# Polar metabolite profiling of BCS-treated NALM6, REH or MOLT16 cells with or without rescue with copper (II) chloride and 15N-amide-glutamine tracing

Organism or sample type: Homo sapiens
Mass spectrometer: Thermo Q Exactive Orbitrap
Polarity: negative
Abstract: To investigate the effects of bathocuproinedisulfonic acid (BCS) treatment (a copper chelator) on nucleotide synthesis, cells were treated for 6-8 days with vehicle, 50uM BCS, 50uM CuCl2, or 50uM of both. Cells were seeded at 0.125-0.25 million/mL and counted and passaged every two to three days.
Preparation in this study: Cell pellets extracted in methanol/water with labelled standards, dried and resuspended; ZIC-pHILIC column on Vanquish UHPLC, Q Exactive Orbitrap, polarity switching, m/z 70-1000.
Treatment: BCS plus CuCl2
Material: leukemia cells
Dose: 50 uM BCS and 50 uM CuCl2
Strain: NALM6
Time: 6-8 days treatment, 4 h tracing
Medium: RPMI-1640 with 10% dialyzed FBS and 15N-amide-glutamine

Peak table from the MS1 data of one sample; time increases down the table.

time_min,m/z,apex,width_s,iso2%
10.84,350.073,2.0e5,18,-
10.84,172.959,1.9e5,30,-
10.84,203.002,1.5e5,13,-
10.86,363.002,1.8e6,11,-
10.86,578.960,7.7e5,26,-
10.86,345.058,6.6e5,12,-
10.86,243.063,3.1e5,13,-
10.86,273.073,7.1e5,12,-
10.86,88.988,6.7e5,9,-
10.86,155.001,2.8e5,10,-
10.86,236.042,2.8e5,10,-
10.86,247.027,2.4e5,9,-
10.86,133.056,2.3e5,12,-
10.86,315.017,1.8e5,9,-
10.89,192.053,9.3e5,12,-
10.89,168.992,4.1e5,12,-
10.89,307.031,2.7e5,13,-
10.89,359.007,2.5e5,10,-
10.89,116.985,1.9e5,34,-
10.89,381.032,1.8e5,10,-
10.91,365.037,1.4e6,13,5
10.91,465.089,6.8e5,12,-
10.91,356.063,1.6e5,13,-
10.91,338.073,2.4e5,31,-
10.91,579.963,2.3e5,27,-
10.91,289.033,1.5e5,9,-
10.91,213.053,1.5e5,12,-
10.94,118.016,2.8e5,18,-
10.94,146.011,2.1e5,12,-
10.94,266.089,1.8e5,13,-
10.96,389.017,5.1e5,12,-
10.96,170.995,6.8e5,13,-
10.96,237.026,2.2e5,15,-
10.96,452.050,1.9e5,7,-
10.96,199.992,1.7e5,38,-
10.98,392.016,1.3e6,11,-
10.98,326.974,1.9e5,22,-
10.99,459.001,4.8e5,11,-
10.99,155.001,3.0e5,7,-
10.99,98.967,2.0e5,13,-
10.99,480.983,1.6e5,19,-
10.99,201.053,1.6e5,18,-
11.01,88.988,1.2e6,4,-
11.01,149.011,1.8e5,15,-
11.01,247.047,1.6e5,16,-
11.04,164.058,1.2e6,15,-
11.04,78.959,4.6e5,4,-
11.04,134.988,4.6e5,6,-
11.04,71.014,4.1e5,18,-
11.04,423.258,3.1e5,11,-
11.04,112.989,3.1e5,6,-
11.04,116.037,2.7e5,76,-
11.04,161.027,1.9e5,18,-
11.05,437.019,2.8e6,37,-
11.05,365.084,5.8e5,14,-
11.06,117.021,1.7e6,6,-
11.06,379.033,1.2e6,32,-
11.06,422.993,8.5e5,19,-
11.06,208.047,5.5e5,12,-
11.06,89.006,3.9e5,16,-
11.06,332.063,3.4e5,18,-
11.06,452.994,3.3e5,8,-
11.06,115.042,3.0e5,34,-
11.06,422.797,2.9e5,8,-
11.06,273.026,2.8e5,16,-
11.06,135.047,2.7e5,16,-
11.06,217.036,2.2e5,24,-
11.06,535.038,1.6e5,12,-
11.06,86.001,1.5e5,13,-
11.08,534.971,5.7e5,15,-
11.08,422.985,2.7e5,22,-
11.08,456.993,3.0e6,16,-
11.08,72.993,1.2e6,7,-
11.08,135.025,1.1e6,18,-
11.08,282.519,8.1e5,12,-
11.08,350.042,5.0e5,16,-
11.08,278.057,2.9e5,9,-
11.08,105.759,2.6e5,24,-
11.08,228.985,2.5e5,4,-
11.08,110.993,2.4e5,41,-
11.08,101.004,1.7e5,7,-
11.08,440.999,1.5e5,20,-
11.11,565.048,1.9e6,13,-
11.11,307.048,1.1e6,16,-
11.11,279.053,9.1e5,24,-
11.11,157.013,9.0e5,46,-
11.11,438.983,8.6e5,9,-
11.11,367.486,7.1e5,9,-
11.11,368.484,5.9e5,10,-
11.11,647.005,4.9e5,9,-
11.11,155.002,3.8e5,13,-
11.11,422.791,3.4e5,7,-
11.11,306.052,2.9e5,18,-
11.11,352.041,2.1e5,29,-
11.11,307.067,2.0e5,11,-
11.11,281.464,1.9e5,6,-
11.11,394.901,1.6e5,13,-
11.11,427.021,1.5e5,13,-
11.13,244.962,1.8e5,12,-
11.13,176.029,2.0e6,6,-
11.13,391.033,1.4e6,3,-
11.13,409.044,5.2e5,4,-
11.13,282.020,3.9e5,11,-
11.13,390.037,3.8e5,4,-
11.13,289.116,3.5e5,13,-
11.13,260.860,2.6e5,10,-
11.13,381.048,2.5e5,6,-
11.13,364.053,2.5e5,4,-
11.13,189.053,2.3e5,18,-
11.13,275.041,2.1e5,3,-
11.13,945.999,1.7e5,7,-
11.13,516.975,1.6e5,4,-
11.13,266.088,1.5e5,4,-
11.15,367.987,2.4e5,6,-
11.16,737.975,2.2e6,15,-
11.16,426.021,2.0e6,12,109
11.16,735.980,1.8e6,15,-
11.16,392.904,1.0e6,14,-
11.16,265.471,7.5e5,11,-
11.16,134.049,7.5e5,19,-
11.16,103.004,6.0e5,15,-
11.16,207.006,5.9e5,16,-
11.16,112.989,2.5e5,6,-
11.16,86.025,2.2e5,43,-
11.16,281.052,1.7e5,15,-
11.16,423.078,1.6e5,13,-
11.16,109.042,1.5e5,438,-
11.18,602.988,8.1e5,4,-
11.18,307.990,5.3e5,3,-
11.18,426.937,4.4e5,4,-
11.18,378.037,3.3e5,22,-
11.18,308.981,3.2e5,5,-
11.18,229.987,2.8e5,7,-
11.18,276.988,2.8e5,3,-
11.18,245.972,2.6e5,6,-
11.18,350.976,2.3e5,3,-
11.18,260.993,2.0e5,6,-
11.18,135.027,1.9e6,6,-
11.18,78.959,1.1e6,15,-
11.18,363.069,7.9e5,22,-
11.18,207.007,4.4e5,9,-
11.18,135.020,3.0e5,6,-
11.18,158.926,2.8e5,15,-
11.18,517.971,2.4e5,10,-
11.18,589.974,2.2e5,13,-
11.18,380.036,1.9e5,14,-
11.18,437.007,1.9e5,18,-
11.18,402.996,1.9e5,12,-
11.21,136.042,8.4e5,19,-
11.21,403.992,5.6e5,15,-
11.21,739.976,4.6e5,13,-
11.21,547.964,3.7e5,9,-
11.21,310.989,3.6e5,44,-
11.21,303.036,3.4e5,19,-
11.21,545.970,3.1e5,14,-
11.21,424.056,2.7e5,8,-
11.21,266.052,1.9e5,9,-
11.21,518.968,1.8e5,12,-
11.21,346.056,1.6e5,4,-
11.23,135.073,1.1e6,7,-
11.23,423.254,3.1e5,6,-
11.23,104.036,2.3e5,12,-
11.23,422.800,1.9e5,3,-
11.23,207.094,1.7e5,10,-
11.23,192.024,1.5e5,10,-
11.25,135.022,2.7e5,4,-
11.25,185.113,2.2e5,513,-
11.25,176.021,2.2e5,15,-
11.25,362.042,1.8e5,19,-
11.28,363.038,5.4e5,22,-
11.28,380.065,5.3e5,13,-
11.28,291.084,2.5e5,18,-
11.30,135.040,5.1e5,13,-
11.30,368.008,3.2e5,11,-
11.30,335.074,2.7e5,15,-
11.30,177.005,1.6e5,19,-
11.32,259.023,1.8e5,12,-
11.33,71.014,3.1e5,51,-
11.33,112.990,2.5e5,10,-
11.33,309.047,2.0e5,16,-
11.33,93.035,1.6e5,467,-
11.33,135.044,1.5e5,7,-
11.35,135.026,9.6e5,7,-
11.35,99.009,8.0e5,6,-
11.35,132.032,3.1e5,12,-
11.35,135.041,2.3e5,7,-
11.35,81.046,1.6e5,236,-
11.37,317.016,2.2e5,14,-
11.38,228.997,1.1e6,50,-
11.38,134.990,7.7e5,21,-
11.38,357.971,3.1e5,16,22
11.38,190.037,1.5e5,55,-
11.38,205.047,1.5e5,31,-
11.40,201.053,8.9e5,13,-
11.40,135.026,6.7e5,13,-
11.43,155.002,3.5e5,15,-
11.43,78.959,2.7e5,6,-
11.43,205.036,2.5e5,12,-
11.43,372.004,2.3e5,14,-
11.43,373.101,1.8e5,12,-
